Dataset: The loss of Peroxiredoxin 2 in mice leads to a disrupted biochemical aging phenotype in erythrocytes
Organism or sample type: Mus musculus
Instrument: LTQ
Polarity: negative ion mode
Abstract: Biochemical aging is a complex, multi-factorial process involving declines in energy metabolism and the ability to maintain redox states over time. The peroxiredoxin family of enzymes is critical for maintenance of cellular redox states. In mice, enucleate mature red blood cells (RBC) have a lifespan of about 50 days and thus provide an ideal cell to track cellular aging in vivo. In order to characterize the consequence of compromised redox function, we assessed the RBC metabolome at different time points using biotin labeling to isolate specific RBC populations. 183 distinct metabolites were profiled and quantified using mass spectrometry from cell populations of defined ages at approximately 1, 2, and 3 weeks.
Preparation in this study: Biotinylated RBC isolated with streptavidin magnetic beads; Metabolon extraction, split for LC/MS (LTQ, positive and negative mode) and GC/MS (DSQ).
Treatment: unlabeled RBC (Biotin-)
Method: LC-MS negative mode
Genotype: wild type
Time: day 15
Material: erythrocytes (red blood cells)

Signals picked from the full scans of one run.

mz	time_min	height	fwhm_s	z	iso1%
299.3	5.35	7.4e4	2	-	-
468.1	5.35	7.1e4	2	1	25
764.5	5.35	3.4e4	12	-	-
249.4	5.35	3.2e4	2	-	-
315.2	5.35	2.8e4	2	-	-
321.2	5.35	2.7e4	2	-	-
421.3	5.35	2.5e4	2	-	-
337.3	5.35	2.5e4	2	-	-
298.3	5.35	2.5e4	3	-	-
314.2	5.35	2.4e4	2	-	-
109.1	5.35	1.8e4	2	-	-
338.2	5.35	1.8e4	4	-	-
406.7	5.35	1.7e4	6	-	-
367.2	5.35	1.6e4	2	-	-
459.3	5.35	1.6e4	2	-	-
161.1	5.35	1.5e4	4	-	-
116.2	5.35	1.4e4	2	-	-
322.4	5.35	1.3e4	2	-	-
251.5	5.35	1.8e5	2	-	-
291.3	5.35	7.6e4	2	1	20
250.5	5.35	7.2e4	2	-	-
481.2	5.35	3.7e4	2	-	-
504.9	5.35	2.1e4	2	-	-
467.3	5.35	2.0e4	2	-	-
219.2	5.35	1.7e4	2	-	-
227.3	5.36	1.6e6	1	1	16
352.4	5.36	2.9e4	3	-	-
483.1	5.36	2.6e4	3	1	35
272.8	5.36	1.9e4	2	-	-
497.3	5.36	1.7e4	3	-	-
455.3	5.37	1.5e4	3	-	-
425.3	5.37	1.4e4	5	-	-
301.3	5.37	1.4e5	2	-	-
278.3	5.37	1.6e4	2	-	-
437.3	5.37	1.4e4	3	-	-
325.2	5.38	1.9e5	2	1	28
386.7	5.38	6.8e4	2	1	34
265.2	5.38	1.6e4	2	1	31
293.3	5.39	3.2e4	5	-	-
568.2	5.39	3.0e4	2	1	34
106.0	5.39	2.0e4	3	-	-
544.1	5.39	9.5e4	1	1	28
527.2	5.39	1.5e4	1	1	39
420.4	5.39	1.3e4	2	-	-
619.3	5.40	2.6e4	1	-	-
489.3	5.40	1.6e4	2	-	-
302.4	5.40	3.7e4	2	-	-
366.8	5.40	3.5e4	2	-	-
398.6	5.40	2.0e4	8	-	-
429.3	5.40	1.4e4	2	-	-
403.4	5.41	6.3e4	16	-	-
305.3	5.41	6.3e4	3	1	27
270.5	5.41	5.5e4	2	-	-
271.3	5.41	2.9e4	3	-	-
347.4	5.41	2.1e4	16	-	-
353.3	5.41	1.7e4	4	-	-
513.2	5.42	1.8e4	3	1	34
517.4	5.42	1.5e4	13	-	-
241.3	5.42	7.2e5	3	1	17
481.3	5.42	5.8e5	1	1	31
327.2	5.42	1.9e5	1	1	32
343.3	5.42	5.1e4	1	1	25
499.2	5.42	1.4e4	1	-	-
373.3	5.42	1.4e4	4	-	-
303.3	5.43	1.2e6	1	1	20
394.2	5.43	4.3e4	2	1	31
400.8	5.43	2.9e4	2	1	22
396.3	5.43	1.5e4	2	-	-
279.3	5.43	7.3e5	2	1	19
339.3	5.43	1.2e5	2	1	28
315.2	5.43	2.4e4	2	-	-
439.3	5.43	1.6e4	4	-	-
632.6	5.43	1.5e4	3	-	-
330.6	5.44	6.4e4	2	-	-
441.3	5.44	1.5e4	2	1	45
267.3	5.46	9.2e4	2	1	19
329.3	5.46	7.7e4	2	-	-
381.3	5.46	3.6e4	3	-	-
509.3	5.46	3.0e4	1	-	-
221.2	5.47	5.2e4	2	1	14
286.5	5.47	9.1e5	1	1	18
285.6	5.47	3.3e5	1	-	-
489.3	5.47	1.8e5	1	1	34
284.4	5.47	3.6e4	2	-	-
229.3	5.47	3.2e4	2	-	-
522.3	5.47	1.9e4	1	1	39
105.3	5.47	1.6e4	15	-	-
305.3	5.48	1.1e5	2	1	18
447.5	5.48	2.4e4	14	-	-
457.3	5.48	1.7e4	2	-	-
519.6	5.48	1.7e4	2	-	-
560.6	5.48	1.6e4	8	-	-
300.4	5.48	1.5e4	3	-	-
382.4	5.48	1.5e4	2	-	-
540.9	5.48	1.4e4	1	-	-
255.3	5.49	8.0e6	2	1	17
510.9	5.49	4.3e5	2	1	40
830.3	5.49	2.2e5	5	1	69
510.2	5.49	1.1e5	2	-	-
301.0	5.49	7.4e4	2	1	30
402.4	5.49	3.4e4	3	-	-
316.4	5.49	3.1e4	2	-	-
727.7	5.49	2.0e4	2	-	-
405.4	5.49	1.9e4	16	-	-
598.0	5.49	1.5e4	3	1	29
543.1	5.49	1.5e4	2	-	-
473.3	5.49	1.7e6	2	1	29
534.7	5.49	1.8e5	2	1	34
533.9	5.49	5.2e4	2	-	-
728.5	5.49	2.6e4	2	-	-
468.8	5.49	1.5e4	3	-	-
404.4	5.50	3.2e4	16	-	-
717.5	5.50	2.8e4	6	-	-
808.3	5.51	9.5e4	8	1	55
232.3	5.51	9.4e4	2	1	17
439.2	5.51	2.1e4	2	-	-
423.0	5.51	1.7e4	3	-	-
159.1	5.51	2.6e4	15	-	-
243.3	5.51	2.1e4	2	-	-
281.3	5.52	1.8e6	1	1	17
297.4	5.52	5.1e4	3	1	29
559.5	5.52	2.4e4	11	-	-
718.6	5.52	1.7e4	10	-	-
761.6	5.52	1.6e4	3	-	-
351.3	5.53	2.4e5	3	1	31
346.4	5.53	6.8e4	15	-	-
423.3	5.53	1.3e4	3	-	-
269.3	5.53	3.6e5	2	1	17
246.2	5.53	4.5e4	2	-	-
359.3	5.53	3.2e4	2	1	36
399.0	5.53	1.8e4	5	-	-
331.3	5.54	2.5e5	2	1	21
106.3	5.54	5.2e4	4	-	-
341.3	5.54	2.1e4	2	1	23
299.3	5.54	1.9e4	4	-	-
259.0	5.54	1.5e4	10	-	-
302.5	5.54	4.9e5	1	1	19
345.3	5.54	2.1e5	16	-	-
301.5	5.54	1.2e5	1	-	-
300.5	5.54	1.9e4	2	-	-
459.4	5.54	1.8e4	4	1	36
248.2	5.56	2.7e5	2	1	23
648.6	5.56	4.0e4	8	-	-
307.3	5.56	8.2e4	2	1	20
330.7	5.56	2.1e4	3	-	-
406.5	5.57	2.2e4	6	-	-
876.6	5.57	1.4e4	3	-	-
205.2	5.58	6.1e5	2	1	17
339.3	5.58	4.5e4	2	1	25
759.5	5.58	3.8e4	13	-	-
409.4	5.58	1.5e4	9	-	-
500.3	5.58	9.6e4	2	1	27
314.5	5.58	3.3e4	2	-	-
646.6	5.58	2.1e4	8	-	-
620.6	5.58	1.9e4	6	1	40
295.3	5.58	1.5e4	3	-	-
445.4	5.59	1.2e5	56	1	37
649.6	5.59	2.6e4	7	-	-
311.4	5.60	2.5e4	8	-	-
179.1	5.60	1.8e4	53	-	-
357.3	5.60	1.4e4	2	-	-
524.3	5.61	3.1e4	5	1	47
528.2	5.61	1.6e4	2	-	-
402.4	5.61	4.1e4	2	-	-
378.0	5.61	3.8e4	3	-	-
764.4	5.61	2.5e4	3	1	74
318.6	5.62	2.7e7	2	1	19
317.8	5.62	9.8e6	2	-	-
637.5	5.62	6.2e6	2	1	30
364.3	5.62	2.8e5	2	1	28
806.4	5.62	4.3e4	3	-	-
380.3	5.62	3.8e4	3	-	-
664.4	5.62	3.6e4	3	-	-
416.3	5.62	3.4e4	3	1	38
362.5	5.62	2.7e4	3	-	-
572.7	5.62	2.5e4	2	-	-
301.3	5.62	2.2e4	2	-	-
588.2	5.62	1.6e4	2	-	-
723.2	5.62	1.5e4	3	-	-
415.3	5.62	1.4e4	2	-	-
667.8	5.62	1.3e4	4	-	-
636.5	5.63	3.0e6	2	-	-
316.8	5.63	1.0e6	2	-	-
635.6	5.63	9.5e5	2	-	-
363.5	5.63	2.0e5	2	-	-
634.7	5.63	1.7e5	4	-	-
532.1	5.63	6.5e4	2	1	35
379.2	5.63	6.1e4	4	-	-
531.3	5.63	3.3e4	2	-	-
314.9	5.63	3.2e4	3	-	-
659.0	5.63	2.1e4	2	-	-
338.5	5.63	2.1e4	3	-	-
377.0	5.63	1.8e4	2	-	-
431.1	5.63	1.8e4	3	-	-
410.3	5.63	1.6e4	2	1	41
589.5	5.63	1.6e4	2	-	-
742.1	5.63	1.6e4	3	-	-
722.3	5.63	1.5e4	3	-	-
883.5	5.63	1.5e4	5	-	-
432.2	5.63	1.3e4	4	-	-
